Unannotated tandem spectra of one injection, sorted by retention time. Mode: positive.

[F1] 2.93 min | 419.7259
183.143	11
213.086	16
217.132	7
230.081	6
230.113	100
231.120	10
245.126	11
337.216	8
365.214	11
399.210	8

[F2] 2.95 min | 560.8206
147.077	69
226.114	21
248.123	97
249.123	19
340.162	32
436.219	24
453.246	51
538.330	35
555.313	100
556.313	43

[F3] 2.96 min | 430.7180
141.102	19
217.131	100
230.112	41
245.130	77
252.144	19
263.124	28
332.177	19
359.202	50
382.188	17
430.714	25

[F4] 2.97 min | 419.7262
133.059	5
183.151	7
213.089	7
217.131	9
230.112	100
231.115	11
245.127	9
252.132	6
337.222	11
365.220	10

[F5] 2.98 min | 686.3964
155.078	6
198.123	5
199.108	5
229.154	6
235.126	5
266.118	6
413.231	14
428.213	8
669.364	6
686.396	100

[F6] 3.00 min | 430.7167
104.057	16
115.038	18
216.127	20
217.107	29
217.131	100
230.114	24
245.126	91
302.823	16
359.201	48
365.210	24

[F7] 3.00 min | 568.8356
86.096	9
213.084	12
226.112	16
226.134	10
230.113	100
263.142	7
339.199	9
456.280	12
468.239	10
554.343	7

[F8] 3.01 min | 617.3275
173.129	69
211.143	32
226.111	47
235.115	31
244.129	43
316.183	55
340.160	42
341.178	58
577.296	40
617.328	100

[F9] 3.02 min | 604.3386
130.049	5
147.076	12
173.127	9
226.118	19
248.124	28
340.161	19
425.240	5
453.246	12
555.314	100
556.313	26

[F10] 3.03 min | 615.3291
147.073	42
173.127	84
226.116	74
244.127	66
340.154	51
341.185	100
342.176	50
363.181	41
447.225	47
577.279	43

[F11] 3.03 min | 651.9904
120.082	68
226.118	98
235.123	94
248.124	71
266.127	69
331.163	87
332.155	100
363.171	89
428.213	79
649.265	67

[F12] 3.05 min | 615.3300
147.077	98
173.128	71
244.124	86
248.117	46
263.141	31
270.101	34
341.179	100
363.180	39
555.322	57
577.292	60

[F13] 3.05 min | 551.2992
155.119	25
183.112	42
200.140	100
215.136	15
222.120	14
228.133	56
229.155	15
326.216	37
437.734	16
491.253	14

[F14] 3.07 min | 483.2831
106.044	14
119.084	18
179.125	14
211.147	20
215.137	100
216.139	13
242.072	14
244.126	12
316.184	42
365.207	13

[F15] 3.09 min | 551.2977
120.075	18
200.141	41
228.133	100
229.152	37
296.205	16
326.205	66
405.204	16
433.177	15
521.231	20
535.264	27

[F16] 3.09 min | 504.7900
155.083	13
213.084	19
215.136	11
226.112	23
230.112	100
231.113	33
272.160	11
294.171	15
325.184	17
339.191	13

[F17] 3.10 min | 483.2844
103.078	14
155.081	14
162.096	18
183.145	16
199.107	19
215.135	100
235.113	19
248.111	14
376.214	20
468.080	20

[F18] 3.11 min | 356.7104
180.074	14
183.127	11
197.095	11
198.122	8
205.122	9
215.110	8
229.155	100
230.152	9
240.146	31
336.211	8

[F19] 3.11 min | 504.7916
197.138	5
213.083	6
215.142	7
226.119	18
230.112	100
231.113	12
325.188	6
339.210	6
354.168	6
468.252	9

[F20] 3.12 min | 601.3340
155.081	12
164.078	17
183.149	28
211.142	23
277.162	17
300.190	48
301.207	11
399.183	12
555.323	21
601.335	100

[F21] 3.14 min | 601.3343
86.099	26
183.150	37
211.127	31
249.171	24
277.165	62
284.142	29
300.190	100
301.196	39
324.073	24
555.314	24

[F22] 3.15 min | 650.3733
226.117	19
230.113	100
235.113	30
323.167	24
331.159	17
339.209	14
363.184	13
428.211	31
468.238	14
581.332	11

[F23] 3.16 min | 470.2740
98.060	37
167.115	17
217.132	100
229.152	52
230.157	20
245.130	86
254.150	20
279.172	64
360.186	30
376.226	63

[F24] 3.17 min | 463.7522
101.073	20
217.133	13
224.028	14
245.111	100
246.114	39
311.128	11
343.174	14
373.178	12
390.220	17
441.241	15

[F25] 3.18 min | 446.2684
171.076	11
195.110	11
226.110	20
227.117	12
229.153	34
251.209	10
321.194	18
326.205	100
327.213	39
340.162	36

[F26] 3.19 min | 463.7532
197.127	43
245.117	100
246.114	32
278.189	14
294.185	13
356.134	16
358.206	16
373.170	18
383.206	14
427.276	15

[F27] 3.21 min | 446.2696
116.065	11
183.148	9
226.117	18
229.151	52
244.161	8
326.207	100
327.211	12
340.164	15
341.164	8
425.245	7

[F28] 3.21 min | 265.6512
132.100	100
155.082	72
163.038	34
178.054	48
183.148	92
212.151	41
246.092	46
249.109	51
249.187	53
252.134	33

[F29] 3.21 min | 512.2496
136.073	100
166.085	38
173.133	54
217.134	54
230.108	50
266.131	47
297.126	48
363.168	53
501.239	40
512.249	74

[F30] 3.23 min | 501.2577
183.145	4
213.087	7
230.112	100
231.113	12
233.129	4
245.130	3
261.120	3
337.223	3
365.216	3
408.191	3

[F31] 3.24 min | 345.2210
110.071	47
116.073	8
178.136	16
179.136	7
223.152	30
224.151	7
229.154	100
230.158	21
251.148	60
252.152	13

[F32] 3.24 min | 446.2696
120.078	23
163.098	21
166.084	16
229.153	43
321.200	31
326.203	100
327.211	45
338.180	25
347.046	18
425.279	16

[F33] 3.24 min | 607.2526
133.060	19
155.084	20
184.148	21
205.121	22
229.160	57
430.211	22
474.163	20
568.251	25
604.343	63
607.262	100

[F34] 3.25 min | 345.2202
110.071	30
178.130	14
179.137	4
183.151	5
211.138	4
223.154	28
229.154	100
230.157	14
251.149	48
252.151	7

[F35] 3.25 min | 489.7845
173.127	32
201.122	14
226.115	26
229.154	31
326.171	12
326.205	100
327.208	14
340.162	29
408.223	11
453.245	10

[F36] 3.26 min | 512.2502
86.093	28
116.072	43
173.128	100
197.131	30
201.119	36
215.139	57
229.157	29
230.112	81
261.124	39
323.138	29

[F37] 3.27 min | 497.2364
116.071	100
117.072	7
230.074	16
233.131	12
248.136	11
326.210	9
341.110	8
358.133	7
376.178	15
489.264	9

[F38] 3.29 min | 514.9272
86.098	20
123.120	17
173.127	100
201.119	21
233.078	18
243.093	17
251.103	16
332.162	17
367.985	17
497.728	17

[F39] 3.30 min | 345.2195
110.070	33
116.073	24
169.135	23
183.150	18
223.153	44
228.108	19
229.032	41
229.150	100
251.145	27
284.160	18

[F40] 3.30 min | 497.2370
116.069	100
136.064	10
191.115	12
247.099	16
255.147	10
279.141	12
325.161	11
358.131	13
375.203	13
376.180	10

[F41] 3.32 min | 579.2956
212.102	7
229.153	100
230.156	11
309.142	3
440.249	26
441.254	5
534.222	5
570.784	6
571.286	6
579.295	7

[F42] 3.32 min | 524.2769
171.148	67
199.145	100
228.138	12
229.153	13
245.111	29
246.125	13
425.204	57
425.712	14
449.249	17
480.265	32

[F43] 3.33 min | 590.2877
120.082	19
169.102	20
229.154	100
230.156	17
251.141	17
443.229	17
462.232	32
575.276	17
575.312	53
590.279	30

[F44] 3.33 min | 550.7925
183.148	5
217.130	12
230.113	100
231.114	15
235.143	9
245.127	6
252.131	5
263.134	7
337.222	12
338.228	6

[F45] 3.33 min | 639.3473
116.068	27
167.116	24
183.145	28
195.114	22
199.081	24
201.142	100
229.154	68
258.100	24
427.259	27
428.229	31

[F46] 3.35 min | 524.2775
171.147	86
199.146	100
200.144	39
217.132	28
245.117	80
376.673	32
425.201	42
425.705	58
440.241	24
508.239	43

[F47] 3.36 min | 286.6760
86.082	32
86.097	98
87.100	28
120.080	79
132.098	76
167.115	19
169.133	19
195.113	22
197.126	100
217.132	17

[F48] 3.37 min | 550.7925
183.151	6
213.084	4
230.112	100
231.114	13
235.142	13
245.128	7
252.134	6
263.138	12
337.224	8
365.221	6

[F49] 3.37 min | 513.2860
171.146	19
199.144	33
200.149	5
217.129	9
245.113	100
246.113	10
342.174	8
427.264	7
428.280	8
455.253	8

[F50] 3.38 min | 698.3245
189.087	17
217.085	44
229.157	100
266.115	17
288.116	18
343.195	32
365.156	17
428.205	43
440.249	40
696.300	25

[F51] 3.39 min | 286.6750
86.093	91
98.061	50
120.082	68
132.100	98
180.100	38
195.104	42
196.123	42
197.128	100
217.131	39
271.177	34

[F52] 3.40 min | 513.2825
171.145	24
197.130	20
199.078	18
217.136	32
227.099	36
245.111	100
246.097	17
247.137	18
342.175	28
344.185	86

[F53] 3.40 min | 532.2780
203.131	24
284.144	10
302.152	26
330.144	100
331.148	16
332.092	8
360.195	8
443.229	55
444.081	8
444.233	20

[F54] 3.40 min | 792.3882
217.134	16
227.105	34
229.156	42
245.133	12
326.172	19
383.226	52
530.293	13
548.265	26
790.411	73
792.397	100

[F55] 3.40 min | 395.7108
91.052	28
120.079	100
136.074	30
188.103	17
217.131	34
229.153	49
233.128	29
245.125	35
261.126	25
326.159	18

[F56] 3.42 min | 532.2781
160.039	46
160.115	25
203.135	41
204.138	34
230.101	24
284.137	38
302.148	78
330.142	100
443.230	90
444.235	48

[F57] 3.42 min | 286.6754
86.100	24
120.085	32
132.101	100
168.996	26
169.135	19
171.015	18
180.111	19
197.134	18
203.041	24
217.135	26

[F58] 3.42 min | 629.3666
171.161	33
183.148	40
211.123	30
217.132	91
268.049	30
284.145	58
328.226	37
430.200	31
585.193	30
629.365	100

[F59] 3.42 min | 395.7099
120.082	100
183.105	21
217.133	40
218.138	25
227.104	25
229.151	82
245.123	60
246.131	23
291.172	23
390.178	23

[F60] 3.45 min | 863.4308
195.082	16
227.101	32
245.125	30
289.134	16
326.174	58
428.203	30
473.248	23
548.266	16
641.320	24
863.433	100

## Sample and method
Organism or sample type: Staphylococcus aureus
Acquired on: maXis
Extract: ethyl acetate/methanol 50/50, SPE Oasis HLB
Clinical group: atopic dermatitis
Material: bacterial isolate extract
Data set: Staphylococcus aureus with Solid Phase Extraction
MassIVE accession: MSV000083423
